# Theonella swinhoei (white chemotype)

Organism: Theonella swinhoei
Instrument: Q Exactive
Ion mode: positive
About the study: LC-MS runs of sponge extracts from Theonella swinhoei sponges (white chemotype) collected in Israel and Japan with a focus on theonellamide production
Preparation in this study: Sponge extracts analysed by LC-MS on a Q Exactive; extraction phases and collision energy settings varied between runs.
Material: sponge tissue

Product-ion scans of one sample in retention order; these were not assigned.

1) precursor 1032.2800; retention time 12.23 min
main peaks: [270.124 385.187 403.196 557.248 575.260 576.263 603.255 655.187 683.181 684.185 717.335 718.336 797.260 952.351]

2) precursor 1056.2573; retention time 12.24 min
other peaks: [90.957 92.099 104.895 576.262 625.994 836.747 877.393 1028.257 1041.425]
main peaks: [1056.257]

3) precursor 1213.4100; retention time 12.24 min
main peaks: [92.106 807.229 1018.375 1019.383 1020.370 1028.366 1029.366 1030.372 1114.433 1115.436 1116.439 1133.454 1134.452 1213.410]

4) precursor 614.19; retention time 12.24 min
main peaks: [482.206 525.242 525.743 537.209 537.711 538.209 556.201 557.197 560.233 565.204 565.706 566.204 566.705 574.229]

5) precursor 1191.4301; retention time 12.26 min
main peaks: [115.087 207.113 214.155 280.130 308.125 309.129 371.170 393.178 407.193 543.233 561.245 589.240 653.154 671.164]

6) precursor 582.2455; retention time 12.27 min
other peaks: [428.686 490.219 498.217 519.761 568.250]
main peaks: [505.263 505.763 519.259 524.253 524.754 533.257 533.759 534.261 582.243]

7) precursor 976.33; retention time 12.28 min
main peaks: [403.197 460.218 543.272 561.281 577.276 578.278 587.261 605.271 606.275 719.349 720.348 733.360 948.330 976.320]

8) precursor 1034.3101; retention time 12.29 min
other peaks: [385.187 575.257 603.252 657.186 683.179 684.185 685.178 717.333 799.249 950.463 1032.371]
main peaks: [1016.382 1017.384 1034.312]

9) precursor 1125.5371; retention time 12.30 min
main peaks: [214.155 221.128 280.130 308.125 379.199 407.193 460.218 543.271 559.266 577.276 587.260 605.271 606.274 719.351]

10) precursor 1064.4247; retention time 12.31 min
other peaks: [92.107 474.998 580.896 629.226 794.270 917.295 1028.237 1030.400 1036.440 1062.416]
main peaks: [1031.401 1032.399 1033.400 1064.426]

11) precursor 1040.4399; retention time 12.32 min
main peaks: [417.213 571.266 589.277 617.271 669.205 679.187 697.197 698.199 731.350 732.353 811.276 812.280 928.489 1008.417]

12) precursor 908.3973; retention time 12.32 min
main peaks: [201.106 205.082 344.127 445.174 631.237 649.248 650.254 742.312 743.310 760.322 796.314 889.381 890.368 908.401]

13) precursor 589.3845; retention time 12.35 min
other peaks: [81.070 92.107 126.091 188.111 205.117 215.103 234.117 571.371]
main peaks: [142.086 169.097 187.108 233.113 321.257 339.268]

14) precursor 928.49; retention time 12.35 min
main peaks: [577.276 580.747 589.252 589.758 591.291 605.268 606.276 617.274 619.284 620.293 671.232 719.348 720.358 733.370]

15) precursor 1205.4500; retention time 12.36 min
other peaks: [173.070 657.178]
main peaks: [193.133 221.128 280.131 308.125 385.188 393.179 403.200 407.194 557.249 575.262 603.255 685.177]

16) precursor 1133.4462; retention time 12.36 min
other peaks: [92.099 241.118 333.049 455.801 1045.075 1105.456]
main peaks: [1131.445 1133.447]

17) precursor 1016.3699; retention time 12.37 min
other peaks: [115.087 173.071 225.103 270.122 424.957 583.425 589.271 699.196 936.680]
main peaks: [92.099 1016.374]

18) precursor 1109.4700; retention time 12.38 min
main peaks: [200.140 228.159 557.251 575.261 603.257 655.190 665.169 669.166 683.181 684.187 717.334 797.260 825.257 865.289]

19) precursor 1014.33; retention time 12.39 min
main peaks: [417.217 589.277 590.279 603.256 617.272 671.196 697.197 698.198 699.195 731.354 732.354 799.259 813.278 932.391]

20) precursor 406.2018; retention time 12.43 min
other peaks: [73.029 80.948 92.106 94.066 119.060 195.092 281.116 313.144]
main peaks: [212.118 213.121 406.202]

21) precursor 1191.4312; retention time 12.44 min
main peaks: [115.087 200.139 280.130 308.125 309.128 365.183 385.186 393.178 557.249 575.260 576.263 603.253 667.169 685.181]

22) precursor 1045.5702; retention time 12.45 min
main peaks: [115.087 200.164 214.155 228.159 403.198 460.217 543.269 577.277 578.279 587.265 605.271 606.273 619.287 719.349]

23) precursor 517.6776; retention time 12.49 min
main peaks: [446.147 447.145 461.155 488.683 489.184 489.683 490.184 490.685 502.679 503.681 504.181 508.673 509.175 517.678]

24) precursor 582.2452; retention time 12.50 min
other peaks: [146.060 534.256 537.651 568.242 568.753]
main peaks: [184.072 498.219 505.261 533.258 533.758 535.650 536.151 536.653 537.150]

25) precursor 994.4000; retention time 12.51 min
main peaks: [575.260 589.276 603.255 617.271 669.203 683.181 684.184 697.197 698.199 717.334 731.350 797.260 811.276 812.280]

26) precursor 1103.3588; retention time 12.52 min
other peaks: [92.099 171.002 217.776 589.270 807.684]
main peaks: [1016.380 1017.388 1018.383 1019.386]

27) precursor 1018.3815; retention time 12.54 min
other peaks: [92.099 752.252 946.395 962.383 989.397 990.382 991.396 1016.383]
main peaks: [1018.382]

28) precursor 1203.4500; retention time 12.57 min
main peaks: [280.130 308.125 379.197 407.193 557.249 575.259 603.257 637.176 655.188 665.171 683.179 684.186 717.333 797.260]

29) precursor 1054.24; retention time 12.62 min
main peaks: [270.123 385.187 403.197 557.250 575.261 576.264 603.257 655.187 665.172 683.181 684.184 717.336 797.261 974.309]

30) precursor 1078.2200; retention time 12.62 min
other peaks: [167.164 187.217 424.434 449.375 450.535 871.612 1014.255 1018.385 1050.230]
main peaks: [1040.245 1041.247 1042.243 1043.243 1078.217]

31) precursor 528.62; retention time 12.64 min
main peaks: [115.087 146.060 173.071 174.055 229.990 231.986 270.123 288.134 306.145 336.661 339.290 402.213 403.196 478.206]

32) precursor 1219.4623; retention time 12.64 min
main peaks: [173.071 214.155 221.127 280.130 308.125 309.127 379.199 399.203 407.194 571.265 589.278 671.200 681.183 699.197]

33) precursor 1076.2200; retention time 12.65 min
other peaks: [575.262 603.256 685.179 686.182 1016.377 1017.385 1019.386 1042.237 1044.398 1059.232]
main peaks: [1018.382 1040.243 1041.245 1076.220]

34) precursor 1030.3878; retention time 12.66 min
other peaks: [115.087 140.996 173.070 403.200]
main peaks: [1030.385]

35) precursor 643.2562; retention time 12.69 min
other peaks: [195.062 368.139 386.149 454.175 558.222]
main peaks: [281.098 299.109 367.136 385.146 453.172 471.183 539.211 557.216 643.256]

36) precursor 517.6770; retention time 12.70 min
other peaks: [424.126 468.165 503.183 508.674]
main peaks: [446.147 447.146 488.684 489.183 489.684 490.183 490.684 503.681 507.673 517.677]

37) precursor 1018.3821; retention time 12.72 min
other peaks: [131.051 145.884 393.290 472.448 588.805 628.682 818.419 980.351 1016.379]
main peaks: [1018.383]

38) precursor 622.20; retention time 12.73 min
main peaks: [155.070 532.250 532.753 544.219 544.722 545.216 545.718 564.207 567.240 572.213 572.714 573.212 573.713 574.214]

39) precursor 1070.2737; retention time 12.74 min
other peaks: [75.978 115.087 403.192 406.928 437.871 508.770 573.697 575.262 948.520]
main peaks: [1070.270]

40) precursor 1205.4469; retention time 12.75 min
main peaks: [214.155 221.128 280.130 308.125 309.128 379.199 385.186 407.193 557.249 575.260 603.255 657.184 667.169 685.180]

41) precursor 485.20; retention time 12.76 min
other peaks: [95.086 104.107 209.077 213.072 257.247 296.117 382.155 385.145]
main peaks: [295.115 299.110 313.273 314.276 381.151 485.198]

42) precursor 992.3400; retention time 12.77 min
other peaks: [239.138 734.369]
main peaks: [474.231 557.288 591.292 592.296 601.273 619.286 620.291 717.335 733.367 797.270 964.346 992.351]

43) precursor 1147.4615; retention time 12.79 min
other peaks: [88.075 92.099 450.505 821.226 830.858 910.800 1026.138 1033.403 1119.475 1120.468]
main peaks: [1145.468 1147.461]

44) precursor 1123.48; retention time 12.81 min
main peaks: [214.155 228.159 403.196 575.260 603.256 655.187 665.170 683.181 684.185 717.334 797.259 798.266 825.257 879.302]

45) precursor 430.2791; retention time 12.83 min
other peaks: [73.029 83.050 137.081 175.111 203.106 220.089 278.183]
main peaks: [85.029 219.086 221.117 222.120 277.179 395.242 396.246]

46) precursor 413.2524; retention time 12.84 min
other peaks: [83.050 86.032 101.060 161.096 175.111 203.106 339.180]
main peaks: [85.029 219.086 221.117 222.120 277.179 395.242 396.246]

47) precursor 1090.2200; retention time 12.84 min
other peaks: [125.901 384.669 440.976 562.729 628.458 1030.393 1088.224]
main peaks: [1090.218]

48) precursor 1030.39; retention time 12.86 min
other peaks: [77.945 211.247 212.061 230.917 674.973 702.516]
main peaks: [1030.389]

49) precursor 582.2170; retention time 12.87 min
other peaks: [184.073 525.186 555.223 567.218 572.212 573.713]
main peaks: [511.184 553.220 553.723 554.224 554.723 572.709 573.211 582.217]

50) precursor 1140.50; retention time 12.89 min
main peaks: [214.155 280.130 308.125 379.199 407.193 573.283 591.292 592.294 601.276 602.278 619.287 620.289 733.367 734.368]

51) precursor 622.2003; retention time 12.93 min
main peaks: [173.070 532.250 532.753 544.218 544.717 545.215 564.205 567.241 567.742 572.212 572.716 573.212 573.713 574.213]

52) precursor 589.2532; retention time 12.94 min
other peaks: [436.196 505.225 575.763]
main peaks: [435.694 512.271 512.773 526.267 531.257 531.763 540.265 540.766 541.266 575.253 589.251]

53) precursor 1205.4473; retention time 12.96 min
main peaks: [115.087 173.071 193.133 221.128 280.130 308.125 309.128 393.178 407.193 571.264 589.276 617.271 681.185 699.196]

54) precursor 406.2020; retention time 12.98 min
other peaks: [73.029 80.948 89.060 92.106 94.066 107.967 119.060 195.091 313.145 314.147]
main peaks: [212.118 213.121 406.202]

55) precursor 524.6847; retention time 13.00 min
main peaks: [425.125 452.654 453.154 453.654 454.153 483.721 495.690 496.192 496.690 497.193 497.690 510.685 515.682 524.685]

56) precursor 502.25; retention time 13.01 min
other peaks: [120.966 145.997 164.008 189.163 213.163 231.174 314.276 379.246 467.261 502.256]
main peaks: [313.273 361.235 459.211 460.214]

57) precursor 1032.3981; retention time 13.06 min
other peaks: [144.002 172.946 241.838 245.074 398.271 934.349]
main peaks: [92.106 1030.402 1032.398]

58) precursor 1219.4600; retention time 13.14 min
other peaks: [571.258]
main peaks: [92.107 221.128 225.102 280.129 308.124 309.126 399.202 407.193 421.209 575.257 617.269 685.179 699.195]

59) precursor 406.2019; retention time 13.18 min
other peaks: [73.029 80.948 92.100 105.070 106.073 107.967 119.060 121.065 195.091 313.144 314.148]
main peaks: [212.118 213.122 406.202]

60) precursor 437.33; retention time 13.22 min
other peaks: [95.086 109.101 121.101 123.117 129.055 135.117 149.132 205.195 223.206 419.323 420.307]
main peaks: [137.068 297.242 437.334]
